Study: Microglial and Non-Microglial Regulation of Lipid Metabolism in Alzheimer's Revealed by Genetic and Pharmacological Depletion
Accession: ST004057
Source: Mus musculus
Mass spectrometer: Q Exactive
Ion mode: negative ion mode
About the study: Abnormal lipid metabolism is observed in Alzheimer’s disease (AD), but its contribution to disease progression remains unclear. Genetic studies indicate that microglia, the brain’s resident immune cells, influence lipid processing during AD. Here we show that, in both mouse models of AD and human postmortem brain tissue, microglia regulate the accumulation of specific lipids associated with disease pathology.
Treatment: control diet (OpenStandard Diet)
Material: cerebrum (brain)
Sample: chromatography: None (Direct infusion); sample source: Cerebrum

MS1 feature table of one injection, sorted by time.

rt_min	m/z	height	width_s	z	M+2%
1.32	902.545	1.0e4	10	-	-
1.33	695.906	1.4e4	18	-	-
1.33	904.947	1.4e4	17	-	-
1.33	934.421	1.4e4	30	-	-
1.33	704.959	1.3e4	4	-	-
1.33	556.964	1.3e4	16	-	-
1.33	560.958	1.1e4	5	-	-
1.33	636.954	9.7e3	9	-	-
1.33	552.972	9.0e3	4	-	-
1.34	575.281	1.9e4	22	-	-
1.34	735.441	1.4e4	16	-	-
1.34	552.191	1.2e4	4	-	-
1.34	834.429	1.2e4	10	-	-
1.34	720.857	1.1e4	13	-	-
1.34	751.000	1.0e4	12	-	-
1.35	917.924	2.2e4	22	-	-
1.35	701.439	2.1e4	13	2	-
1.35	566.951	2.0e4	52	-	-
1.35	582.435	1.5e4	29	-	-
1.35	553.184	1.3e4	21	-	-
1.35	692.444	1.3e4	12	-	-
1.35	927.932	9.6e3	9	-	-
1.35	863.608	9.5e3	12	-	-
1.35	673.551	9.4e3	5	-	-
1.36	748.483	1.5e4	18	2	-
1.36	557.333	9.3e3	7	-	-
1.37	670.957	9.5e3	6	-	-
1.37	818.951	8.3e3	8	-	-
1.38	884.425	1.5e4	13	-	-
1.38	944.884	1.4e4	16	-	-
1.38	874.921	1.3e4	12	-	-
1.38	702.962	1.1e4	12	-	-
1.38	851.429	1.5e4	19	-	-
1.38	611.283	1.1e4	7	-	-
1.38	925.419	1.0e4	16	-	-
1.38	787.852	1.0e4	17	-	-
1.38	838.936	9.4e3	4	-	-
1.38	984.822	8.6e3	7	-	-
1.39	645.910	2.2e4	7	-	-
1.39	550.947	1.9e4	21	-	-
1.39	878.892	1.7e4	15	-	-
1.39	855.934	1.3e4	15	-	-
1.39	583.428	1.3e4	13	-	-
1.39	718.463	1.3e4	5	2	-
1.39	556.947	1.3e4	5	-	-
1.39	874.932	1.2e4	7	-	-
1.39	751.544	8.3e3	5	-	-
1.40	658.948	1.5e4	12	-	-
1.40	661.904	1.2e4	6	-	-
1.41	587.305	9.4e3	12	-	-
1.41	686.951	9.3e3	4	-	-
1.41	596.956	8.2e3	8	-	-
1.42	718.440	2.1e4	20	-	-
1.42	993.421	1.8e4	48	-	-
1.42	994.881	1.5e4	33	-	-
1.42	593.285	1.1e4	12	-	-
1.42	733.484	9.7e3	5	-	-
1.42	819.945	9.6e3	8	-	-
1.42	590.969	9.4e3	10	-	-
1.42	552.972	8.4e3	9	-	-
1.43	693.943	2.0e4	29	-	-
1.43	668.960	1.5e4	41	-	-
1.43	619.307	9.2e3	3	-	-
1.44	802.557	8.7e3	5	-	-
1.45	894.887	1.1e4	8	-	-
1.45	919.940	1.1e4	4	-	-
1.45	834.947	9.9e3	6	-	-
1.45	726.498	9.1e3	4	-	-
1.45	792.429	1.4e4	26	-	-
1.45	761.992	1.2e4	7	-	-
1.45	902.545	8.2e3	4	-	-
1.45	602.452	7.9e3	7	-	-
1.46	602.969	1.1e4	6	-	-
1.46	862.650	1.0e4	5	-	-
1.46	689.458	9.5e3	6	-	-
1.46	807.546	8.3e3	5	-	-
1.46	655.949	7.7e3	7	-	-
1.47	784.934	2.2e4	43	-	-
1.47	659.439	1.7e4	22	-	-
1.47	866.922	1.6e4	31	-	-
1.47	868.430	1.0e4	6	-	-
1.47	724.984	9.5e3	3	-	-
1.47	699.493	8.3e3	5	-	-
1.47	796.985	6.7e3	3	-	-
1.48	972.914	1.4e4	20	-	-
1.48	601.445	1.4e4	19	-	-
1.48	736.984	1.3e4	12	-	-
1.48	821.853	1.2e4	6	-	-
1.48	704.958	1.0e4	5	-	-
1.48	993.923	9.5e3	5	-	-
1.48	574.973	9.1e3	10	-	-
1.48	570.951	8.5e3	6	-	-
1.49	737.993	1.1e4	3	-	-
1.49	902.950	9.6e3	4	-	-
1.49	840.952	9.2e3	4	-	-
1.50	552.455	1.0e4	7	-	-
1.50	780.527	8.4e3	4	-	-
1.50	620.960	7.9e3	3	3	-
1.51	816.925	1.4e4	10	-	-
1.51	738.959	8.7e3	10	-	-
1.52	651.946	2.2e4	32	-	-
1.52	807.932	1.8e4	44	-	-
1.52	741.930	1.7e4	10	2	-
1.52	600.510	1.2e4	7	-	-
1.52	601.406	1.2e4	7	-	-
1.52	817.576	1.2e4	7	-	-
1.52	853.948	1.0e4	4	-	-
1.52	798.534	9.8e3	4	-	-
1.52	764.520	9.2e3	4	-	-
1.52	670.956	8.3e3	3	-	-
1.52	575.954	1.9e4	4	-	-
1.52	577.260	1.7e4	21	-	-
1.52	872.921	1.2e4	3	-	-
1.52	599.423	1.1e4	18	-	-
1.52	761.492	9.5e3	5	-	-
1.53	884.927	7.2e3	4	-	-
1.59	617.660	6.5e2	9	-	-
1.59	677.634	1.6e2	3	-	-
1.59	651.805	1.7e2	3	-	-
1.61	617.606	8.1e2	5	-	-
1.64	609.947	4.6e2	4	-	-
1.66	617.575	6.4e2	9	-	-
1.67	617.556	9.7e2	8	-	-
1.69	665.717	3.0e2	4	-	-
1.71	677.637	2.5e2	9	-	-
1.72	617.586	5.4e2	9	-	-
1.73	617.524	8.0e2	4	-	-
1.73	617.515	6.7e2	6	-	-
1.73	617.506	6.3e2	4	-	-
1.73	617.498	5.2e2	2	-	-
1.73	617.479	3.8e2	3	-	-
1.74	617.489	4.6e2	2	-	-
1.77	615.097	2.2e4	5	-	-
1.79	553.242	2.1e4	2	-	-
1.79	695.412	1.3e4	4	-	-
1.80	597.268	2.1e4	4	-	-
1.80	685.320	1.7e4	3	-	-
1.80	662.330	1.7e4	5	-	-
1.80	721.290	1.4e4	5	-	-
1.81	616.332	1.5e4	4	-	-
1.82	820.276	2.0e4	5	-	-
1.84	803.313	1.2e4	4	-	-
1.84	784.950	8.4e3	6	-	-
1.86	764.521	9.3e3	6	-	-
1.86	576.247	1.9e4	4	-	-
1.86	694.355	1.3e4	14	-	-
1.86	665.349	1.1e4	12	-	-
1.86	589.211	1.1e4	5	-	-
1.86	797.545	1.0e4	10	-	-
1.86	841.531	8.4e3	4	-	-
1.86	817.532	7.9e3	7	-	-
1.87	620.943	1.8e4	14	-	-
1.87	792.951	1.1e4	12	-	-
1.87	802.512	9.7e3	11	-	-
1.87	884.943	9.7e3	3	-	-
1.87	624.298	8.0e3	5	-	-
1.88	646.953	1.1e4	5	-	-
1.88	670.956	8.7e3	5	-	-
1.89	667.321	8.4e3	4	-	-
1.90	896.978	1.1e4	4	-	-
1.90	768.437	1.1e4	6	-	-
1.90	738.943	1.1e4	12	-	-
1.90	705.433	9.6e3	4	-	-
1.90	778.899	8.9e3	6	-	-
1.91	804.536	1.1e4	10	-	-
1.93	734.954	8.8e3	7	-	-
1.93	738.503	7.2e3	4	-	-
1.94	950.919	9.6e3	5	-	-
1.94	556.964	7.0e3	4	-	-
1.95	572.959	8.1e3	3	-	-
1.96	850.521	1.3e4	13	-	-
1.96	595.913	9.8e3	5	-	-
1.96	578.912	9.2e3	3	-	-
1.96	851.429	8.9e3	6	-	-
1.96	660.551	8.9e3	5	-	-
1.96	927.934	8.2e3	5	-	-
1.96	738.958	8.0e3	4	-	-
1.96	881.557	7.9e3	8	-	-
1.97	718.957	1.6e4	13	-	-
1.97	840.952	1.1e4	4	-	-
1.97	611.283	9.3e3	7	-	-
1.97	860.589	7.0e3	3	-	-
1.98	935.943	7.3e3	5	-	-
2.00	901.541	1.4e4	11	-	-
2.00	692.411	8.9e3	3	-	-
2.00	575.281	7.8e3	4	-	-
2.01	987.917	8.6e3	4	-	-
2.03	917.536	9.0e3	12	-	-
2.03	724.430	8.1e3	4	-	-
2.04	598.430	1.1e4	7	-	-
2.04	863.609	9.3e3	4	-	-
2.04	851.525	7.8e3	4	-	-
2.07	892.422	2.0e4	2	-	-
2.07	643.946	2.0e4	6	-	-
2.07	625.953	1.5e4	10	-	-
2.07	718.440	1.2e4	9	-	-
2.07	916.918	2.0e4	5	-	-
2.07	659.441	1.6e4	9	-	-
2.07	593.951	1.6e4	4	-	-
2.07	614.462	1.3e4	2	-	-
2.07	550.947	1.2e4	5	-	-
2.08	957.921	2.2e4	4	-	-
2.08	830.531	1.3e4	3	-	-
2.10	646.953	2.2e4	15	-	-
2.10	668.444	2.0e4	9	-	-
2.11	751.436	2.2e4	6	-	-
2.11	779.424	2.1e4	9	-	-
2.11	768.437	1.8e4	7	-	-
2.12	593.127	2.2e4	4	-	-
2.12	892.530	2.2e4	6	-	-
2.12	790.956	2.1e4	5	-	-
2.12	940.925	2.1e4	10	-	-
2.12	568.449	2.0e4	7	-	-
2.12	663.284	1.8e4	7	-	-
2.12	569.403	1.8e4	5	-	-
2.13	741.941	2.2e4	3	-	-
2.13	802.955	2.1e4	13	-	-
2.13	840.952	2.1e4	10	-	-
2.13	667.461	2.0e4	5	-	-
2.13	924.933	1.9e4	6	-	-
2.13	861.638	1.8e4	5	-	-
2.13	571.346	1.7e4	5	-	-
2.16	573.289	2.0e4	5	-	-
2.17	608.941	1.9e4	12	-	-
2.17	841.499	1.7e4	5	-	-
2.17	961.935	1.7e4	4	-	-
2.17	871.947	1.7e4	5	-	-
2.18	611.435	1.5e4	9	-	-
2.20	836.575	2.1e4	8	-	-
2.20	607.359	2.0e4	5	-	-
2.20	694.356	1.9e4	5	-	-
2.20	736.438	1.8e4	7	-	-
2.20	796.510	1.6e4	5	-	-
2.20	599.377	1.7e4	6	-	-
2.20	667.322	1.6e4	7	-	-
2.22	861.942	2.1e4	15	-	-
2.22	666.342	1.5e4	10	-	-
2.23	857.930	2.2e4	17	-	-
2.24	678.462	2.2e4	4	-	-
2.24	746.486	2.0e4	12	-	-
2.24	736.390	1.7e4	3	-	-
2.24	659.383	1.6e4	5	-	-
2.25	682.474	2.1e4	7	-	-
2.25	774.526	2.0e4	4	-	-
2.25	808.946	1.7e4	9	-	-
2.26	902.950	2.0e4	11	-	-
2.27	791.938	2.2e4	7	-	-
2.27	890.949	2.1e4	10	-	-
2.27	933.920	2.1e4	6	-	-
2.28	724.447	2.2e4	5	-	-
2.28	724.264	2.2e4	4	-	-
2.28	844.604	2.2e4	13	-	-
2.28	769.390	2.2e4	6	-	-
2.28	734.468	2.1e4	4	2	-
2.28	825.452	2.1e4	13	-	-
2.28	702.962	2.1e4	7	-	-
2.28	777.560	2.1e4	16	-	-
2.28	575.465	1.9e4	6	-	-
2.28	724.964	1.8e4	5	-	-
2.33	992.415	2.1e4	7	-	-
2.33	940.925	1.6e4	8	-	-
2.34	774.961	2.1e4	9	-	-
2.34	822.524	2.1e4	5	-	-
2.34	846.524	1.9e4	8	-	-
2.34	779.576	1.8e4	3	-	-
2.34	780.527	2.1e4	6	-	-
2.34	734.939	2.1e4	4	-	-
2.34	908.940	2.0e4	8	-	-
2.34	781.531	1.8e4	7	-	-
2.34	641.474	1.7e4	8	-	-
2.35	673.392	2.1e4	7	-	-
2.35	705.453	1.8e4	5	-	-
2.38	838.537	2.2e4	7	-	-
2.38	738.958	2.2e4	8	-	-
2.38	723.514	2.1e4	4	-	-
2.38	824.958	2.1e4	7	-	-
2.38	551.953	1.9e4	8	-	-
2.38	733.484	1.8e4	6	-	-
2.40	766.568	1.2e4	5	-	-
2.41	558.953	2.2e4	7	-	-
2.41	808.946	2.1e4	7	-	-
2.41	824.571	2.0e4	4	-	-
2.41	845.643	1.9e4	4	-	-
2.41	852.952	1.4e4	4	-	-
2.41	874.955	1.5e4	5	-	-
2.43	834.561	1.8e4	12	-	-
2.44	600.944	2.2e4	7	-	-
2.48	751.503	1.8e4	7	-	-
2.48	613.278	1.6e4	8	-	-
2.49	768.543	1.9e4	5	-	-
2.49	653.305	1.8e4	3	-	-
2.49	745.555	1.8e4	6	-	-
2.49	601.514	1.4e4	2	-	-
2.49	982.862	1.3e4	5	-	-
2.49	862.554	1.3e4	3	-	-
2.49	803.560	1.2e4	3	-	-
2.51	558.952	1.9e4	3	-	-
2.51	828.512	1.6e4	4	-	-
2.51	940.826	1.4e4	5	-	-
2.51	692.528	1.4e4	4	-	-
2.52	826.554	2.0e4	4	-	-
2.52	834.946	1.9e4	17	-	-
2.52	575.268	1.8e4	7	-	-
2.52	808.946	1.6e4	4	-	-
2.52	668.961	1.5e4	4	-	-
2.52	779.575	1.3e4	3	-	-
2.53	820.946	2.1e4	6	-	-
2.53	821.542	2.1e4	4	-	-
2.53	673.391	1.9e4	4	-	-
2.53	919.834	1.6e4	4	-	-
2.53	845.562	1.5e4	10	-	-
2.53	776.957	1.5e4	3	-	-
2.53	835.622	1.4e4	2	-	-
2.53	790.500	1.4e4	3	-	-
2.56	843.431	2.2e4	8	-	-
2.56	844.604	2.2e4	9	-	-
2.56	746.485	1.9e4	10	-	-
2.56	871.946	1.5e4	6	-	-
2.56	842.525	1.4e4	3	-	-
2.56	781.531	1.3e4	3	-	-
2.57	942.420	1.7e4	5	-	-
2.57	645.432	1.5e4	4	-	-
2.57	627.450	1.5e4	6	-	-
2.57	796.510	1.3e4	5	-	-
2.58	868.559	2.1e4	10	-	-
2.58	769.390	2.0e4	4	-	-
2.58	774.526	1.8e4	6	-	-
2.58	902.950	1.8e4	7	-	-
2.58	614.461	1.6e4	5	-	-
2.58	771.977	1.5e4	4	-	-
2.59	796.444	1.9e4	8	-	-
2.59	627.409	1.7e4	7	-	-
2.59	874.954	1.3e4	4	-	-
2.60	785.550	1.7e4	5	-	-
2.61	825.452	2.1e4	12	-	-
2.61	952.946	1.9e4	4	-	-
2.61	724.447	1.9e4	6	-	-
2.61	730.951	1.9e4	14	-	-
2.63	665.349	1.7e4	7	-	-
2.64	625.292	2.2e4	13	-	-
2.64	880.508	2.1e4	12	-	-
2.65	601.513	2.0e4	8	-	-
2.65	758.949	1.7e4	5	-	-
2.65	729.560	1.6e4	4	-	-
2.65	615.336	1.6e4	8	-	-
2.66	641.946	2.2e4	8	-	-
2.66	857.929	2.0e4	9	-	-
2.66	848.635	1.7e4	7	-	-
2.67	740.007	1.8e4	5	-	-
2.67	686.855	1.7e4	4	-	-
2.68	808.946	2.2e4	9	-	-
2.68	724.447	1.9e4	5	-	-
2.69	601.358	2.2e4	8	-	-
2.69	733.289	2.1e4	26	-	-
2.69	926.424	2.1e4	3	-	-
2.69	706.937	2.1e4	20	-	-
2.69	835.621	2.1e4	9	-	-
2.69	983.916	2.0e4	3	-	-
2.72	838.538	2.1e4	16	-	-
2.72	573.375	1.7e4	5	-	-
2.72	888.847	1.5e4	5	-	-
2.73	723.514	2.2e4	24	-	-
2.73	581.431	2.1e4	3	-	-
2.73	692.957	1.6e4	2	-	-
2.76	681.354	2.2e4	5	-	-
2.76	673.551	1.5e4	3	-	-
2.77	688.389	1.7e4	2	-	-
2.77	787.566	1.6e4	8	-	-
2.78	907.530	1.9e4	5	-	-
2.79	918.944	2.1e4	23	-	-
2.80	738.958	2.2e4	20	-	-
2.80	733.933	2.1e4	11	-	-
2.80	601.358	1.8e4	8	-	-
2.80	674.374	1.8e4	8	-	-
2.80	692.957	1.5e4	3	-	-
2.81	976.420	2.2e4	5	-	-
2.81	860.541	2.2e4	12	-	-
2.81	575.268	2.0e4	3	-	-
2.81	752.846	1.8e4	5	-	-
2.82	779.576	2.2e4	8	-	-
2.82	803.561	2.1e4	4	-	-
2.82	841.499	2.1e4	10	-	-
2.82	825.452	2.0e4	4	-	-
2.82	740.007	2.0e4	4	-	-
2.82	704.958	1.9e4	5	-	-
2.82	822.925	1.7e4	5	-	-
2.83	601.258	2.1e4	7	-	-
2.83	913.578	1.9e4	5	-	-
2.86	871.946	1.7e4	4	-	-
2.87	906.923	1.9e4	5	-	-
2.88	722.969	2.2e4	12	-	-
2.89	668.961	2.2e4	13	-	-
2.89	961.936	2.2e4	13	-	-
2.89	846.525	2.0e4	6	-	-
2.89	730.951	1.5e4	5	-	-
2.89	766.567	1.8e4	8	-	-
2.90	736.438	2.1e4	3	-	-
2.90	902.949	2.1e4	9	-	-
2.90	630.375	1.7e4	4	-	-
2.93	745.555	2.2e4	5	-	-
